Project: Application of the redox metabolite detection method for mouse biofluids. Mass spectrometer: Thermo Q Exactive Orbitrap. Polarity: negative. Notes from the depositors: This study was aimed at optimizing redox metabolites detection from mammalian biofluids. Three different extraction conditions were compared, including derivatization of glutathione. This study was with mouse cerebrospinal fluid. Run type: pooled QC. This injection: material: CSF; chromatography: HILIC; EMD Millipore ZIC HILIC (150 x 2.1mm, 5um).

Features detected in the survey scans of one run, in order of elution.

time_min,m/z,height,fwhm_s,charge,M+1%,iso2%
5.09,233.194,2.2e4,13,-,-,-
5.11,320.898,5.1e4,39,-,-,-
5.11,135.031,2.5e5,12,-,-,-
5.11,280.905,3.3e4,33,-,-,-
5.11,186.048,2.6e4,9,-,-,-
5.11,201.114,2.5e4,42,-,-,-
5.11,197.960,2.4e4,17,-,-,-
5.14,265.149,2.9e5,75,-,-,-
5.14,129.020,2.6e5,23,-,-,-
5.14,286.922,3.5e4,21,-,-,-
5.14,114.020,2.8e4,51,-,-,-
5.14,89.029,2.3e4,8,-,-,-
5.16,394.946,1.2e5,3,-,-,-
5.16,395.021,2.4e4,7,-,-,-
5.16,138.021,1.4e5,24,-,-,-
5.16,156.031,8.4e4,26,-,-,-
5.16,198.956,7.3e4,128,-,-,-
5.19,91.029,3.0e4,24,-,-,-
5.19,107.935,2.5e4,20,-,-,-
5.19,212.076,2.5e4,38,-,-,-
5.19,260.930,2.4e4,17,-,-,-
5.21,177.093,1.1e5,77,-,-,-
5.21,89.020,2.8e4,9,-,-,-
5.21,217.037,2.3e4,23,-,-,-
5.23,283.256,2.9e4,11,-,-,-
5.24,94.983,2.6e5,6,-,-,-
5.24,200.022,1.9e5,23,-,-,-
5.24,394.938,1.5e5,5,-,-,-
5.24,151.041,1.2e5,47,-,-,-
5.24,89.028,9.6e4,5,-,-,-
5.24,182.965,6.7e4,130,-,-,-
5.24,257.967,6.6e4,6,-,-,-
5.24,99.009,6.4e4,26,-,-,-
5.24,395.007,5.1e4,5,-,-,-
5.24,145.124,4.8e4,128,-,-,-
5.24,93.019,3.6e4,6,-,-,-
5.24,227.197,3.5e4,5,-,-,-
5.24,257.242,3.3e4,20,-,-,-
5.24,159.067,3.0e4,72,-,-,-
5.24,258.003,2.8e4,3,-,-,-
5.24,167.038,2.2e4,14,-,-,-
5.26,166.055,2.3e5,68,-,-,-
5.26,187.043,8.7e4,21,-,-,-
5.26,394.992,5.3e4,6,-,-,-
5.26,790.942,4.3e4,8,1,42,-
5.26,99.046,3.6e4,36,-,-,-
5.26,91.041,3.4e4,44,-,-,-
5.26,111.046,2.8e4,38,-,-,-
5.26,501.925,2.8e4,15,-,-,-
5.29,95.981,1.7e5,24,-,-,-
5.29,249.150,8.9e4,75,1,20,-
5.29,88.005,6.9e4,137,-,-,-
5.29,186.046,2.3e4,8,-,-,-
5.31,165.020,2.3e5,42,-,-,-
5.31,182.011,8.2e4,131,-,-,-
5.31,199.135,3.0e4,75,-,-,-
5.31,93.019,2.9e4,15,-,-,-
5.31,213.016,2.4e4,9,-,-,-
5.34,117.020,1.3e5,56,-,-,-
5.34,112.986,6.9e4,78,-,-,-
5.34,103.041,4.9e4,56,-,-,-
5.34,144.976,2.8e4,39,-,-,-
5.34,89.021,2.8e4,9,-,-,-
5.34,101.981,2.7e4,29,-,-,-
5.36,110.025,7.8e4,134,-,-,-
5.36,241.021,4.1e4,26,-,-,-
5.36,295.886,3.9e4,7,-,-,-
5.36,249.171,2.8e4,3,-,-,-
5.36,131.072,2.6e4,65,-,-,-
5.36,136.975,2.5e4,8,-,-,-
5.39,89.027,7.6e4,6,-,-,-
5.39,150.003,5.4e4,60,-,-,-
5.39,199.099,3.3e4,125,-,-,-
5.39,122.037,2.5e4,26,-,-,-
5.39,92.026,2.5e4,9,-,-,-
5.39,222.915,2.4e4,24,-,-,-
5.39,395.018,2.4e4,3,-,-,-
5.39,130.023,2.3e4,11,-,-,-
5.41,321.002,5.0e4,20,-,-,-
5.41,125.061,2.3e4,12,-,-,-
5.44,365.995,1.7e5,26,-,-,-
5.44,207.945,2.3e4,21,-,-,-
5.46,396.972,1.3e5,6,-,-,-
5.46,531.944,5.0e4,3,-,-,-
5.46,276.988,4.2e4,3,-,-,-
5.46,395.001,3.6e4,5,-,-,-
5.46,116.080,3.5e4,89,-,-,-
5.46,148.994,3.4e4,6,-,-,-
5.46,197.031,3.0e4,12,-,-,-
5.46,193.009,2.8e4,11,-,-,-
5.46,167.005,2.8e4,27,-,-,-
5.46,230.991,2.8e4,8,-,-,-
5.46,153.992,2.7e4,20,-,-,-
5.46,321.986,2.4e4,5,-,-,-
5.46,232.974,2.4e4,5,-,-,-
5.46,123.009,2.3e4,17,-,-,-
5.49,230.011,1.2e5,21,-,-,-
5.49,366.987,1.0e5,23,-,-,-
5.49,123.999,6.1e4,27,-,-,-
5.51,127.077,3.7e4,60,-,-,-
5.51,235.954,3.0e4,6,-,-,-
5.54,386.974,5.2e4,19,-,-,-
5.54,130.088,4.2e4,23,-,-,-
5.54,191.108,2.2e4,23,-,-,-
5.54,378.989,2.2e4,12,-,-,-
5.57,121.030,3.1e5,24,-,-,-
5.57,129.093,1.7e5,56,-,-,-
5.57,137.105,6.5e4,42,-,-,-
5.57,99.009,5.9e4,9,-,-,-
5.57,165.997,5.6e4,30,-,-,-
5.57,127.041,2.9e4,32,-,-,-
5.57,159.103,2.7e4,35,-,-,-
5.59,138.020,1.2e5,53,-,-,-
5.59,143.035,2.4e4,9,-,-,-
5.62,182.989,3.5e4,47,-,-,-
5.62,93.019,2.7e4,9,-,-,-
5.62,141.056,2.4e4,15,-,-,-
5.64,173.010,2.4e5,23,-,-,-
5.66,244.907,3.1e4,48,-,-,-
5.67,129.020,2.7e5,18,-,-,-
5.67,177.041,4.9e4,23,-,-,-
5.67,187.062,2.5e4,11,-,-,-
5.69,258.921,6.2e4,34,-,-,-
5.69,128.036,2.0e5,42,-,-,-
5.69,294.904,4.2e4,12,-,-,-
5.69,155.002,4.2e4,18,-,-,-
5.69,187.099,3.7e4,48,-,-,-
5.72,233.156,1.2e5,113,-,-,-
5.72,154.016,3.7e4,68,-,-,-
5.72,334.898,3.2e4,31,-,-,-
5.72,295.230,2.2e4,10,-,-,-
5.74,172.959,1.7e5,77,-,-,-
5.74,237.126,1.3e5,38,-,-,-
5.74,122.968,1.0e5,77,-,-,-
5.74,96.978,8.5e4,12,-,-,-
5.74,258.923,6.7e4,38,-,-,-
5.74,274.003,6.6e4,5,-,-,-
5.74,276.934,3.5e4,24,-,-,-
5.74,298.049,3.2e4,15,-,-,-
5.74,93.019,2.7e4,9,-,-,-
5.74,378.993,2.6e4,2,-,-,-
5.74,311.299,2.6e4,3,-,-,-
5.74,233.032,2.5e4,6,-,-,-
5.74,142.016,2.5e4,14,-,-,-
5.74,312.917,2.4e4,15,-,-,-
5.76,269.250,1.3e5,38,-,-,-
5.77,253.219,3.0e5,38,1,18,-
5.77,241.219,2.4e5,38,-,-,-
5.77,279.235,2.0e5,38,-,-,-
5.77,297.156,1.3e5,12,1,21,-
5.77,416.951,1.2e5,17,-,-,-
5.77,152.990,1.1e5,29,-,-,-
5.77,309.178,6.1e4,5,-,-,-
5.77,204.914,5.1e4,97,-,-,-
5.77,456.945,5.0e4,5,-,-,-
5.77,308.985,3.6e4,5,-,-,-
5.77,353.204,3.2e4,5,-,-,-
5.77,305.215,3.2e4,6,-,-,-
5.77,321.214,2.8e4,3,-,-,-
5.77,194.941,2.6e4,14,-,-,-
5.77,125.901,2.5e4,17,-,-,-
5.77,148.995,2.5e4,27,-,-,-
5.77,221.157,2.2e4,6,-,-,-
5.79,426.942,8.7e4,6,1,18,-
5.79,267.235,7.0e4,38,-,-,-
5.79,154.948,5.7e4,103,-,-,-
5.79,220.938,4.7e4,9,-,-,-
5.79,126.906,4.2e4,12,-,-,-
5.79,395.986,3.2e4,8,-,-,-
5.79,275.016,2.4e4,18,-,-,-
5.82,94.979,2.9e5,6,-,-,-
5.82,115.041,1.4e5,44,-,-,-
5.82,395.002,1.2e5,3,-,-,-
5.82,94.977,1.2e5,6,-,-,-
5.82,206.951,9.3e4,95,-,-,-
5.82,135.967,8.7e4,5,-,-,-
5.82,281.259,6.5e4,9,-,-,-
5.82,294.907,4.4e4,18,-,-,-
5.82,244.908,4.0e4,36,-,-,-
5.82,94.993,3.8e4,6,-,-,-
5.82,133.067,2.5e4,20,-,-,-
5.82,119.036,2.4e4,20,-,-,-
5.82,269.214,2.4e4,24,-,-,-
5.82,212.077,2.4e4,35,-,-,-
5.82,145.088,2.2e4,18,-,-,-
5.82,253.227,2.2e4,8,-,-,-
5.82,238.129,2.2e4,27,-,-,-
5.84,364.994,4.5e4,14,-,-,-
5.84,320.898,5.2e4,27,-,-,-
5.84,157.052,2.5e4,50,-,-,-
5.84,223.136,2.2e4,12,-,-,-
5.87,128.037,2.6e5,14,-,-,-
5.87,101.061,1.6e5,20,-,-,-
5.87,280.238,4.2e4,38,-,-,-
5.87,121.042,2.7e4,18,-,-,-
5.87,360.891,2.7e4,17,-,-,-
5.87,173.959,2.2e4,24,-,-,-
5.89,80.966,1.1e5,69,-,-,-
5.89,456.944,4.9e4,12,-,-,-
5.89,107.051,2.8e4,48,-,-,-
5.89,170.084,2.3e4,12,-,-,-
5.92,76.971,2.5e5,9,-,-,-
5.92,100.986,2.1e5,9,-,-,-
5.92,87.046,1.6e5,35,-,-,-
5.92,95.981,1.6e5,32,-,-,-
5.92,228.934,1.4e5,36,-,-,-
5.92,85.030,1.0e5,9,-,-,-
5.92,249.151,8.6e4,38,-,-,-
5.92,155.109,5.3e4,131,-,-,-
5.92,93.020,3.9e4,15,-,-,-
5.94,228.207,7.7e4,38,-,-,-
5.94,298.916,5.0e4,23,-,-,-
5.94,250.147,4.9e4,36,-,-,-
5.94,100.041,2.8e4,26,-,-,-
5.94,194.942,2.8e4,14,-,-,-
5.94,173.083,2.7e4,39,-,-,-
5.94,167.039,2.5e4,27,-,-,-
5.97,94.979,2.8e5,6,-,-,-
5.97,135.976,1.9e5,5,-,-,-
5.97,293.178,1.4e5,33,-,-,-
5.97,171.104,1.3e5,77,-,-,-
5.97,188.941,1.3e5,77,-,-,-
5.97,140.979,9.6e4,78,-,-,-
5.97,162.961,8.4e4,97,-,-,-
5.97,154.002,6.4e4,6,-,-,-
5.97,171.145,6.2e4,6,-,-,-
5.97,255.224,6.2e4,6,-,-,-
5.97,269.080,5.9e4,20,-,-,-
5.97,137.037,5.3e4,127,-,-,-
5.97,255.251,4.1e4,3,-,-,-
5.97,325.198,3.9e4,3,-,-,-
5.97,241.146,3.8e4,15,-,-,-
5.97,239.203,3.6e4,27,-,-,-
5.97,241.227,3.1e4,2,-,-,-
5.97,127.041,2.6e4,24,-,-,-
5.97,299.046,2.3e4,36,-,-,-
5.99,229.989,9.7e4,20,-,-,-
5.99,426.941,7.0e4,3,-,-,-
5.99,397.967,6.4e4,3,-,-,-
5.99,340.206,5.1e4,33,-,-,-
5.99,260.995,3.8e4,3,-,-,-
5.99,266.153,3.3e4,15,-,-,-
5.99,343.971,2.4e4,3,-,-,-
5.99,522.916,2.2e4,14,-,-,-
5.99,117.020,1.3e5,26,-,-,-
5.99,99.010,1.2e5,21,-,-,-
5.99,96.978,1.0e5,21,-,-,-
5.99,264.162,9.2e4,38,-,-,-
5.99,281.258,5.6e4,3,-,-,-
5.99,242.222,5.1e4,36,-,-,-
5.99,239.142,4.3e4,38,-,-,-
5.99,254.023,3.1e4,5,-,-,-
5.99,260.931,2.6e4,8,-,-,-
5.99,116.036,2.6e4,44,-,-,-
5.99,460.334,2.4e4,6,-,-,-
5.99,90.011,2.4e4,9,-,-,-
5.99,125.901,2.3e4,6,-,-,-
5.99,465.308,2.2e4,6,-,-,-
6.02,111.009,2.1e5,9,-,-,-
6.02,73.030,9.1e4,69,-,-,-
6.02,179.057,5.0e4,89,-,-,-
6.02,224.084,4.5e4,12,-,-,-
6.02,156.944,4.3e4,80,-,-,-
6.02,122.992,2.6e4,20,-,-,-
6.02,275.982,2.5e4,13,-,-,-
6.02,124.041,2.4e4,20,-,-,-
6.04,100.986,2.2e5,15,-,-,-
6.04,124.989,4.0e4,18,-,-,-
6.04,163.077,2.4e4,6,-,-,-
6.07,76.970,2.8e5,12,-,-,-
6.07,255.020,5.3e4,27,-,-,-
6.07,163.026,2.4e4,20,-,-,-
6.09,159.104,2.8e4,24,-,-,-
6.12,128.998,1.9e5,20,-,-,-
6.12,129.093,1.7e5,15,1,9,-
6.12,261.151,1.3e5,38,-,-,-
6.12,171.067,5.0e4,128,-,-,-
6.12,169.099,3.3e4,20,-,-,-
6.12,144.031,3.1e4,29,-,-,-
6.12,133.067,2.2e4,20,-,-,-
6.14,147.031,2.7e5,23,-,-,-
6.14,127.004,5.9e4,23,-,-,-
6.14,166.041,3.2e4,20,-,-,-
6.14,365.038,2.7e4,12,-,-,-
6.14,144.976,2.6e4,20,-,-,-
6.14,213.144,2.5e4,18,-,-,-
6.14,114.020,2.3e4,20,-,-,-
6.17,115.041,1.2e5,21,-,-,-
6.17,226.998,1.1e5,25,-,-,-
6.17,166.024,2.8e4,26,-,-,-
6.19,347.028,7.6e4,23,-,-,-
6.19,173.010,2.4e5,23,-,-,-
6.19,190.037,1.4e5,26,-,-,-
6.19,112.989,1.3e5,27,-,-,-
6.19,194.992,5.0e4,23,-,-,-
6.19,228.995,3.7e4,35,-,-,-
6.19,192.024,3.7e4,20,-,-,-
6.19,93.019,3.6e4,18,-,-,-
6.19,155.072,3.5e4,60,-,-,-
6.19,211.135,2.8e4,47,-,-,-
6.19,213.003,2.4e4,12,-,-,-
6.22,220.180,2.7e5,36,1,9,-
6.22,99.009,1.5e5,14,-,-,-
6.22,154.999,1.5e5,17,-,-,-
6.22,85.030,1.4e5,26,-,-,-
6.22,297.049,1.4e5,38,-,-,-
6.22,186.018,6.0e4,15,-,-,-
6.22,172.144,5.1e4,128,-,-,-
6.22,379.054,3.7e4,13,-,-,-
6.22,96.986,3.0e4,81,-,-,-
6.22,154.058,2.4e4,14,-,-,-
6.24,227.073,4.8e4,38,-,-,-
6.24,166.055,1.9e5,8,-,-,-
6.24,144.112,6.9e4,77,-,-,-
6.24,137.025,4.1e4,89,-,-,-
6.24,220.148,3.5e4,6,-,-,-
6.24,126.988,3.0e4,17,-,-,-
6.27,93.035,1.3e5,35,-,-,-
6.27,157.088,1.0e5,133,-,-,-
6.27,161.010,6.7e4,35,-,-,-
6.27,98.025,5.2e4,130,-,-,-
6.27,152.981,3.3e4,20,-,-,-
6.27,113.025,2.9e4,17,-,-,-
6.27,125.061,2.6e4,20,-,-,-
6.27,109.041,2.6e4,20,-,-,-
6.27,309.282,2.4e4,29,-,-,-
6.27,194.941,2.4e4,9,-,-,-
6.29,262.155,2.5e4,38,-,-,-
6.29,165.021,2.4e5,35,-,-,-
6.29,168.083,1.3e5,77,-,-,-
6.29,101.025,1.0e5,62,-,-,-
6.29,90.972,6.2e4,74,-,-,-
6.29,235.123,5.2e4,38,-,-,-
6.29,102.020,4.4e4,24,-,-,-
6.29,122.034,2.8e4,29,-,-,-
6.29,163.114,2.5e4,39,-,-,-
6.29,221.120,2.4e4,5,-,-,-
6.29,130.015,2.2e4,6,-,-,-
6.31,259.979,2.7e4,5,-,-,-
6.32,76.971,2.3e5,5,-,-,-
6.32,306.988,1.9e5,5,-,-,-
6.32,236.006,1.8e5,28,-,-,-
6.32,284.270,6.2e4,38,-,-,-
6.32,295.887,5.3e4,21,-,-,-
6.32,309.177,5.0e4,5,-,-,-
6.32,255.246,3.7e4,9,-,-,-
6.32,297.885,3.4e4,27,-,-,-
6.32,94.994,3.3e4,26,-,-,-
6.32,298.946,3.2e4,3,-,-,-
6.32,298.159,3.0e4,5,-,-,-
6.32,383.049,2.6e4,17,-,-,-
6.32,327.183,2.5e4,7,-,-,-
6.32,294.996,2.3e4,4,-,-,-
6.32,350.978,2.3e4,3,-,-,-
6.32,223.136,2.2e4,4,-,-,-
6.34,259.986,5.4e4,5,-,-,-
6.34,99.011,1.4e5,6,-,-,-
6.34,395.003,5.9e4,4,-,-,-
6.34,83.015,5.2e4,69,-,-,-
6.34,250.153,4.0e4,5,-,-,-
6.36,239.066,6.4e4,3,-,-,-
6.37,76.971,2.5e5,14,-,-,-
6.37,111.011,2.1e5,14,-,-,-
6.37,143.002,1.4e5,27,-,-,-
6.37,137.039,5.4e4,45,-,-,-
6.37,98.027,4.8e4,23,-,-,-
6.39,255.252,4.4e4,4,-,-,-
6.39,281.269,2.5e4,6,-,-,-
6.39,394.959,2.2e5,3,-,-,-
6.39,101.063,1.7e5,8,-,-,-
6.39,171.106,1.2e5,17,-,-,-
6.39,168.085,1.1e5,17,-,-,-
6.39,249.154,9.7e4,15,-,-,-
6.39,105.021,9.3e4,20,-,-,-
6.39,254.012,6.7e4,6,-,-,-
6.39,257.978,6.7e4,5,-,-,-
6.39,258.988,6.4e4,3,-,-,-
6.39,213.190,6.3e4,15,-,-,-
6.39,227.200,6.2e4,5,-,-,-
6.39,259.988,6.0e4,4,-,-,-
6.39,283.260,5.4e4,3,-,-,-
6.39,259.981,4.2e4,3,-,-,-
6.39,154.019,4.1e4,45,-,-,-
6.39,256.233,3.7e4,3,-,-,-
6.39,255.222,3.1e4,9,-,-,-
6.39,194.085,3.0e4,11,-,-,-
6.39,173.085,3.0e4,17,-,-,-
6.39,159.107,2.8e4,30,-,-,-
6.39,229.990,2.6e4,4,-,-,-
6.39,123.060,2.4e4,32,-,-,-
6.42,89.026,3.1e5,14,-,-,-
6.42,124.993,1.4e5,6,-,-,-
6.42,194.994,4.2e4,14,-,-,-
6.42,155.076,3.4e4,45,-,-,-
6.45,100.987,2.4e5,14,-,-,-
6.45,173.012,1.6e5,14,-,-,-
6.45,239.063,9.7e4,17,-,-,-
6.45,158.131,7.6e4,29,-,-,-
6.45,235.125,5.4e4,15,-,-,-
6.45,198.993,5.3e4,15,-,-,-
